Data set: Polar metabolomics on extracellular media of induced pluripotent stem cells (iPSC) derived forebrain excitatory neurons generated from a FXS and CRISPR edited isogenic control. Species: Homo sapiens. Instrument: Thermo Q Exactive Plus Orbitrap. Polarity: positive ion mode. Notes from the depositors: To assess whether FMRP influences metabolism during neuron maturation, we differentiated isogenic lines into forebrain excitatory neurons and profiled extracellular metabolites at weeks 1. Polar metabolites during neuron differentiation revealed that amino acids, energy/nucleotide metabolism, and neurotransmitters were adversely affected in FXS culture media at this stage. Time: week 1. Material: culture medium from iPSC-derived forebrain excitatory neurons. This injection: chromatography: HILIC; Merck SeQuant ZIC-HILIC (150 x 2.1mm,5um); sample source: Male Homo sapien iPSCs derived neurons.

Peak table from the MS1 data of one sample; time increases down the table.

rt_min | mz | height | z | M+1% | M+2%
9.74 | 97.029 | 4.5e4 | - | - | -
9.74 | 156.095 | 4.3e4 | - | - | -
9.74 | 466.994 | 4.0e4 | - | - | -
9.74 | 234.087 | 3.9e4 | - | - | -
9.74 | 132.077 | 3.2e4 | - | - | -
9.74 | 130.098 | 3.1e4 | - | - | -
9.74 | 110.077 | 2.8e4 | - | - | -
9.74 | 194.137 | 2.8e4 | - | - | -
9.74 | 163.087 | 2.7e4 | - | - | -
9.74 | 118.099 | 2.3e4 | - | - | -
9.77 | 455.038 | 2.1e5 | - | - | -
9.77 | 428.021 | 7.0e4 | - | - | -
9.77 | 218.125 | 6.0e4 | - | - | -
9.77 | 232.997 | 5.0e4 | - | - | -
9.77 | 450.025 | 4.1e4 | - | - | -
9.77 | 108.081 | 2.9e4 | - | - | -
9.79 | 282.082 | 1.3e5 | - | - | -
9.79 | 118.082 | 9.9e4 | - | - | -
9.79 | 274.023 | 9.2e4 | - | - | -
9.79 | 221.003 | 5.2e4 | - | - | -
9.79 | 206.092 | 3.9e4 | - | - | -
9.79 | 170.065 | 3.1e4 | - | - | -
9.79 | 175.090 | 3.0e4 | - | - | -
9.79 | 417.377 | 2.7e4 | - | - | -
9.79 | 164.107 | 2.5e4 | - | - | -
9.81 | 214.002 | 6.5e4 | - | - | -
9.81 | 154.050 | 4.9e4 | - | - | -
9.81 | 264.071 | 4.1e4 | - | - | -
9.81 | 188.082 | 4.0e4 | - | - | -
9.81 | 195.113 | 3.9e4 | - | - | -
9.81 | 103.087 | 3.7e4 | - | - | -
9.81 | 113.060 | 3.0e4 | - | - | -
9.84 | 126.092 | 9.0e4 | - | - | -
9.84 | 435.041 | 5.0e4 | - | - | -
9.84 | 251.054 | 4.7e4 | - | - | -
9.84 | 397.082 | 4.6e4 | - | - | -
9.84 | 192.077 | 3.6e4 | - | - | -
9.84 | 188.107 | 2.7e4 | - | - | -
9.86 | 258.046 | 5.4e4 | - | - | -
9.86 | 239.001 | 5.2e4 | - | - | -
9.89 | 244.067 | 4.7e4 | - | - | -
9.89 | 178.097 | 4.3e4 | - | - | -
9.89 | 235.984 | 3.1e4 | - | - | -
9.91 | 260.983 | 5.4e4 | - | - | -
9.91 | 405.199 | 4.5e4 | - | - | -
9.91 | 260.044 | 3.3e4 | - | - | -
9.91 | 220.007 | 3.2e4 | - | - | -
9.94 | 178.059 | 4.2e5 | - | - | -
9.94 | 445.164 | 7.4e4 | - | - | -
9.94 | 243.032 | 4.6e4 | - | - | -
9.94 | 142.052 | 4.2e4 | - | - | -
9.94 | 576.193 | 3.1e4 | - | - | -
9.94 | 124.112 | 3.0e4 | - | - | -
9.94 | 280.162 | 2.3e4 | - | - | -
9.96 | 123.055 | 4.0e5 | - | - | -
9.96 | 112.040 | 5.7e4 | - | - | -
9.96 | 74.099 | 5.2e4 | - | - | -
9.96 | 205.086 | 3.4e4 | - | - | -
9.98 | 149.096 | 5.0e4 | - | - | -
9.98 | 201.160 | 3.9e4 | - | - | -
9.98 | 282.965 | 3.4e4 | - | - | -
9.98 | 135.077 | 3.3e4 | - | - | -
9.98 | 221.074 | 2.9e4 | - | - | -
10.01 | 287.017 | 5.2e4 | - | - | -
10.01 | 353.207 | 3.8e4 | - | - | -
10.01 | 236.897 | 3.7e4 | - | - | -
10.01 | 227.102 | 2.9e4 | - | - | -
10.03 | 105.104 | 4.0e5 | - | - | -
10.03 | 200.041 | 9.4e4 | - | - | -
10.03 | 155.982 | 9.2e4 | - | - | -
10.03 | 208.170 | 4.4e4 | - | - | -
10.03 | 275.091 | 3.3e4 | - | - | -
10.06 | 251.989 | 4.9e4 | - | - | -
10.06 | 260.912 | 2.8e4 | - | - | -
10.08 | 219.073 | 5.9e4 | - | - | -
10.08 | 183.078 | 4.7e4 | - | - | -
10.08 | 203.956 | 4.7e4 | - | - | -
10.08 | 199.015 | 4.1e4 | - | - | -
10.10 | 155.082 | 4.2e4 | - | - | -
10.10 | 258.031 | 2.1e4 | - | - | -
10.13 | 295.150 | 4.9e4 | - | - | -
10.13 | 140.021 | 4.6e4 | - | - | -
10.13 | 171.109 | 4.2e4 | - | - | -
10.13 | 268.893 | 3.4e4 | - | - | -
10.15 | 104.112 | 3.6e5 | - | - | -
10.15 | 125.038 | 2.3e5 | - | - | -
10.15 | 104.101 | 2.0e5 | - | - | -
10.15 | 104.142 | 1.6e5 | - | - | -
10.15 | 221.186 | 1.5e5 | - | - | -
10.15 | 104.114 | 1.5e5 | - | - | -
10.15 | 144.927 | 7.0e4 | - | - | -
10.15 | 218.039 | 4.4e4 | - | - | -
10.15 | 86.098 | 3.4e4 | - | - | -
10.15 | 232.169 | 2.7e4 | - | - | -
10.15 | 251.054 | 2.6e4 | - | - | -
10.18 | 104.118 | 2.0e5 | - | - | -
10.18 | 118.082 | 7.7e4 | - | - | -
10.18 | 359.153 | 5.9e4 | - | - | -
10.18 | 548.259 | 5.3e4 | - | - | -
10.18 | 171.959 | 5.1e4 | - | - | -
10.18 | 166.123 | 4.8e4 | - | - | -
10.18 | 173.140 | 4.7e4 | - | - | -
10.18 | 203.184 | 3.8e4 | - | - | -
10.18 | 189.123 | 3.7e4 | - | - | -
10.18 | 160.097 | 3.3e4 | - | - | -
10.18 | 143.154 | 3.0e4 | - | - | -
10.20 | 331.147 | 1.7e5 | - | - | -
10.20 | 181.031 | 8.7e4 | - | - | -
10.20 | 353.129 | 5.5e4 | - | - | -
10.20 | 104.126 | 3.9e4 | - | - | -
10.20 | 287.121 | 3.0e4 | - | - | -
10.20 | 94.046 | 2.6e4 | - | - | -
10.22 | 265.139 | 4.1e5 | - | - | -
10.22 | 291.155 | 1.9e5 | - | - | -
10.22 | 217.129 | 5.9e4 | - | - | -
10.22 | 175.119 | 5.8e4 | - | - | -
10.22 | 89.108 | 4.5e4 | - | - | -
10.25 | 140.082 | 4.5e5 | - | - | -
10.25 | 202.922 | 1.2e5 | - | - | -
10.25 | 351.151 | 1.0e5 | - | - | -
10.25 | 136.950 | 9.4e4 | - | - | -
10.25 | 265.125 | 6.9e4 | - | - | -
10.25 | 275.091 | 5.3e4 | - | - | -
10.25 | 155.093 | 4.1e4 | - | - | -
10.25 | 100.025 | 3.7e4 | - | - | -
10.25 | 212.033 | 3.3e4 | - | - | -
10.27 | 146.044 | 1.0e5 | - | - | -
10.27 | 365.105 | 4.3e4 | - | - | -
10.27 | 219.989 | 3.8e4 | - | - | -
10.27 | 247.129 | 3.7e4 | - | - | -
10.27 | 274.057 | 3.2e4 | - | - | -
10.30 | 198.087 | 3.9e4 | - | - | -
10.30 | 179.118 | 2.6e4 | - | - | -
10.30 | 82.049 | 2.3e4 | - | - | -
10.32 | 265.097 | 8.2e4 | - | - | -
10.32 | 265.100 | 5.5e4 | - | - | -
10.32 | 132.056 | 2.5e4 | - | - | -
10.35 | 427.095 | 1.6e5 | - | - | -
10.35 | 449.077 | 5.8e4 | - | - | -
10.35 | 106.053 | 3.7e4 | - | - | -
10.35 | 131.082 | 3.3e4 | - | - | -
10.35 | 202.108 | 2.7e4 | - | - | -
10.35 | 147.065 | 2.4e4 | - | - | -
10.35 | 167.089 | 2.4e4 | - | - | -
10.37 | 81.045 | 2.8e5 | - | - | -
10.37 | 266.109 | 1.5e5 | - | - | -
10.37 | 120.102 | 9.9e4 | - | - | -
10.37 | 123.069 | 6.0e4 | - | - | -
10.37 | 118.099 | 3.8e4 | - | - | -
10.37 | 137.107 | 3.5e4 | - | - | -
10.37 | 165.102 | 3.3e4 | - | - | -
10.37 | 149.071 | 3.3e4 | - | - | -
10.37 | 107.071 | 2.8e4 | - | - | -
10.37 | 483.015 | 2.7e4 | - | - | -
10.37 | 159.100 | 1.9e4 | - | - | -
10.39 | 139.098 | 1.9e5 | - | - | -
10.39 | 163.098 | 1.2e5 | - | - | -
10.39 | 96.958 | 8.2e4 | - | - | -
10.39 | 113.030 | 3.4e4 | - | - | -
10.39 | 280.162 | 3.3e4 | - | - | -
10.42 | 206.025 | 5.1e4 | - | - | -
10.42 | 260.912 | 4.3e4 | - | - | -
10.42 | 283.165 | 2.7e4 | - | - | -
10.42 | 168.065 | 2.4e4 | - | - | -
10.42 | 211.144 | 2.3e4 | - | - | -
10.44 | 70.066 | 1.7e5 | - | - | -
10.44 | 464.129 | 6.6e4 | - | - | -
10.44 | 179.154 | 3.9e4 | - | - | -
10.44 | 165.071 | 3.7e4 | - | - | -
10.44 | 135.077 | 2.5e4 | - | - | -
10.47 | 442.147 | 2.9e5 | - | - | -
10.47 | 295.094 | 1.1e5 | - | - | -
10.47 | 74.095 | 5.3e4 | - | - | -
10.47 | 156.981 | 4.8e4 | - | - | -
10.47 | 140.071 | 3.5e4 | - | - | -
10.47 | 142.052 | 3.5e4 | - | - | -
10.47 | 429.279 | 3.1e4 | - | - | -
10.47 | 153.066 | 2.5e4 | - | - | -
10.47 | 142.098 | 2.3e4 | - | - | -
10.49 | 156.083 | 4.8e4 | - | - | -
10.49 | 100.025 | 3.9e4 | - | - | -
10.49 | 486.111 | 2.6e4 | - | - | -
10.49 | 232.169 | 2.5e4 | - | - | -
10.49 | 112.040 | 2.2e4 | - | - | -
10.52 | 263.096 | 2.8e4 | - | - | -
10.52 | 445.165 | 2.3e4 | - | - | -
10.52 | 135.092 | 2.3e4 | - | - | -
10.54 | 195.974 | 9.5e4 | - | - | -
10.54 | 443.150 | 4.9e4 | - | - | -
10.54 | 151.087 | 4.1e4 | - | - | -
10.54 | 212.986 | 2.7e4 | - | - | -
10.54 | 170.093 | 2.5e4 | - | - | -
10.54 | 393.297 | 2.4e4 | - | - | -
10.54 | 173.992 | 2.2e4 | - | - | -
10.54 | 336.092 | 2.1e4 | - | - | -
10.54 | 196.133 | 2.0e4 | - | - | -
10.54 | 85.051 | 2.0e4 | - | - | -
10.54 | 684.201 | 1.9e4 | - | - | -
10.56 | 70.066 | 1.9e5 | - | - | -
10.56 | 122.007 | 1.4e5 | - | - | -
